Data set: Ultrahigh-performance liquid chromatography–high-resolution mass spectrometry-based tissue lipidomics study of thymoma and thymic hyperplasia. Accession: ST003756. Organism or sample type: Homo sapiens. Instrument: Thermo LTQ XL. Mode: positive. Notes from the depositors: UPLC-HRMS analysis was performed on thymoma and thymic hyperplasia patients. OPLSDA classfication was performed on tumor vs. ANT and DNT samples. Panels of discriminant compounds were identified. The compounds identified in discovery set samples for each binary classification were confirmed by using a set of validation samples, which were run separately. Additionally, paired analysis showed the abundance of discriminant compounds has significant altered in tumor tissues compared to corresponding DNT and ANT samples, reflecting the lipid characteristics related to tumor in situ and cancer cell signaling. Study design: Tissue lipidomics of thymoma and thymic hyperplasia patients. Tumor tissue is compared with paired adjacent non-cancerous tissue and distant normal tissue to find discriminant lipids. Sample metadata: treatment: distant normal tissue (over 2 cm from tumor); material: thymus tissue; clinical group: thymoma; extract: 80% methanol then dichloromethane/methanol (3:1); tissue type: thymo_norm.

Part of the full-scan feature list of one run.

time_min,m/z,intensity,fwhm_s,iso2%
6.28,806.565,1.3e4,12,-
6.28,1194.813,6.9e3,9,34
6.30,157.133,7.7e3,32,-
6.30,680.579,6.5e3,20,-
6.32,872.679,2.9e4,13,12
6.32,880.683,6.0e3,42,-
6.32,1024.673,2.8e3,7,-
6.32,144.981,2.5e3,27,-
6.32,307.054,2.5e3,55,-
6.34,760.198,5.3e3,9,33
6.34,102.128,3.9e3,19,-
6.34,198.679,3.9e3,19,-
6.34,706.592,3.7e3,12,-
6.37,194.060,5.5e3,35,-
6.37,806.647,4.2e3,17,-
6.37,554.475,3.7e3,14,-
6.37,538.171,3.3e3,17,-
6.37,161.070,2.8e3,16,-
6.39,705.588,8.4e3,12,-
6.39,582.507,6.1e3,9,-
6.39,182.165,5.9e3,64,-
6.39,539.167,2.5e3,7,-
6.41,698.589,3.5e3,15,-
6.41,429.297,2.5e3,11,-
6.43,660.637,1.5e4,74,-
6.43,850.673,7.1e3,27,-
6.43,968.736,4.3e3,31,-
6.43,228.149,4.0e3,51,-
6.45,265.195,2.7e3,33,-
6.47,898.695,5.8e4,12,11
6.47,778.615,2.5e3,24,-
6.49,717.587,6.7e3,14,-
6.49,814.636,5.6e3,18,-
6.51,196.783,5.5e3,6,-
6.51,470.346,3.9e3,12,-
6.52,510.484,3.2e3,9,-
6.54,699.577,4.2e3,11,-
6.54,833.238,2.6e3,15,-
6.58,703.487,3.5e3,10,-
6.58,797.630,3.0e3,22,-
6.58,799.647,2.5e3,29,-
6.60,725.553,1.1e4,12,-
6.60,704.599,7.6e3,14,-
6.60,196.786,6.8e3,28,-
6.60,704.546,6.1e3,9,-
6.60,704.517,3.0e3,4,-
6.60,429.289,2.7e3,29,-
6.60,227.164,2.5e3,41,-
6.60,834.678,2.4e3,31,-
6.60,1024.800,2.4e3,12,-
6.62,706.534,2.0e4,12,13
6.62,773.535,1.9e4,12,15
6.62,996.767,6.7e3,69,-
6.62,825.660,6.3e3,16,-
6.62,907.514,4.4e3,11,-
6.62,175.895,4.1e3,13,-
6.62,331.339,4.1e3,22,-
6.62,841.522,2.8e3,12,-
6.63,828.652,2.0e4,12,14
6.63,798.642,4.1e3,18,-
6.63,680.580,4.1e3,15,-
6.63,969.739,3.2e3,29,-
6.63,715.552,2.6e3,8,-
6.65,196.784,6.4e3,19,-
6.65,726.557,5.2e3,10,-
6.65,703.639,4.4e3,13,-
6.65,703.657,3.1e3,8,-
6.65,703.506,2.7e3,13,-
6.67,612.590,7.5e3,10,-
6.67,703.653,4.2e3,9,-
6.67,703.673,2.7e3,14,-
6.67,682.361,2.5e3,20,-
6.69,659.625,2.5e3,61,-
6.71,824.657,9.9e3,34,-
6.71,862.621,7.8e3,11,-
6.71,172.133,7.3e3,69,-
6.71,682.575,4.0e3,15,-
6.71,539.163,3.0e3,15,-
6.71,580.491,2.8e3,31,-
6.71,862.672,2.7e3,40,-
6.72,536.501,7.3e3,10,-
6.74,581.559,4.5e3,10,-
6.74,198.676,3.8e3,25,-
6.74,813.660,3.1e3,20,-
6.74,764.519,2.8e3,17,-
6.76,854.669,4.8e4,11,9
6.76,796.626,6.9e3,19,-
6.76,700.232,3.9e3,8,-
6.76,156.149,3.2e3,39,-
6.76,864.689,3.0e3,43,-
6.76,198.684,2.5e3,12,-
6.76,1023.786,2.4e3,87,-
6.78,128.070,3.8e3,20,-
6.78,146.117,3.4e3,18,-
6.78,144.138,2.8e3,10,-
6.80,732.551,3.0e4,17,8
6.80,151.096,9.7e3,93,-
6.82,614.595,4.2e3,39,-
6.82,822.678,2.5e3,18,-
6.84,729.589,6.7e4,11,-
6.84,658.621,4.3e3,60,-
6.89,608.521,3.0e3,12,-
6.91,812.657,5.2e3,35,-
6.93,808.582,2.9e4,12,12
6.93,952.297,4.2e3,10,64
6.95,522.522,8.3e3,11,-
6.95,656.522,7.3e3,11,-
6.95,924.266,7.1e3,10,62
6.97,784.625,1.1e4,15,11
6.97,979.760,3.6e3,74,-
6.98,684.553,6.2e3,12,-
6.98,198.680,3.7e3,15,-
6.98,538.499,3.7e3,6,-
6.98,548.538,2.7e3,10,-
6.98,188.127,2.6e3,17,-
7.00,538.531,4.2e3,10,-
7.02,457.434,2.4e3,69,-
7.04,159.149,3.3e3,19,-
7.04,950.725,2.9e3,48,-
7.06,978.756,5.3e3,78,-
7.06,1004.771,4.1e3,34,-
7.06,796.663,2.4e3,21,-
7.06,275.211,2.4e3,25,-
7.08,606.506,5.8e3,14,-
7.08,794.707,2.6e3,12,-
7.10,836.657,2.6e3,38,-
7.12,810.642,2.2e4,16,10
7.12,634.537,5.8e3,16,-
7.12,934.731,2.7e3,23,-
7.13,759.610,4.5e3,13,-
7.13,758.524,4.3e3,14,-
7.13,963.765,2.9e3,59,-
7.15,564.533,2.1e4,11,10
7.15,520.506,6.1e3,13,-
7.15,794.646,3.5e3,23,-
7.15,189.644,2.8e3,14,-
7.15,834.597,2.5e3,18,-
7.15,835.600,2.5e3,13,-
7.17,780.547,5.2e3,11,-
7.17,218.138,4.2e3,98,-
7.17,836.540,4.1e3,19,-
7.19,991.796,3.5e3,12,-
7.19,254.284,3.4e3,13,-
7.19,874.533,3.4e3,13,-
7.21,838.672,6.8e3,19,-
7.21,962.762,5.0e3,37,-
7.21,758.515,4.1e3,13,-
7.21,1007.790,2.9e3,10,-
7.23,700.570,5.5e3,12,-
7.23,758.620,3.8e3,10,-
7.23,986.744,2.6e3,60,-
7.24,429.329,2.4e3,14,-
7.26,198.684,2.4e3,18,-
7.28,522.595,2.2e4,12,-
7.28,960.745,3.6e3,31,-
7.30,740.519,1.2e4,13,-
7.32,990.794,4.6e3,21,-
7.32,794.703,2.7e3,24,-
7.34,198.680,4.0e3,12,-
7.34,518.454,3.5e3,15,-
7.34,1032.786,2.7e3,24,-
7.37,852.688,9.3e3,16,17
7.39,111.091,4.7e4,44,-
7.39,740.600,4.8e3,13,-
7.39,775.550,3.4e3,11,-
7.41,540.532,1.6e4,12,-
7.41,826.673,8.8e3,23,25
7.41,612.590,7.4e3,13,-
7.41,196.789,6.3e3,14,-
7.41,715.598,5.5e3,19,-
7.41,894.699,2.6e3,14,-
7.41,727.571,2.5e3,11,-
7.41,388.340,2.5e3,60,-
7.43,766.534,7.7e3,13,-
7.43,988.777,5.1e3,25,-
7.45,198.674,2.6e3,21,-
7.45,976.741,2.5e3,83,-
7.45,820.663,2.5e3,18,-
7.46,961.748,2.7e3,40,-
7.48,113.070,6.9e3,30,-
7.48,999.787,4.2e3,20,-
7.48,1014.777,3.8e3,41,-
7.48,767.619,3.6e3,16,-
7.50,714.596,2.6e4,20,-
7.52,810.597,4.8e3,10,-
7.52,970.751,4.2e3,33,-
7.52,810.678,4.1e3,20,-
7.52,932.618,4.0e3,12,-
7.52,198.677,4.0e3,43,-
7.52,100.511,2.6e3,6,-
7.54,494.563,1.1e4,13,-
7.54,780.631,5.0e3,22,-
7.56,766.615,8.4e3,16,-
7.56,218.211,3.1e3,26,-
7.58,808.662,8.7e3,24,-
7.58,811.683,3.3e3,9,-
7.58,138.091,2.6e3,27,-
7.59,495.566,4.0e3,10,-
7.59,808.581,3.8e3,12,-
7.59,133.104,3.6e3,32,-
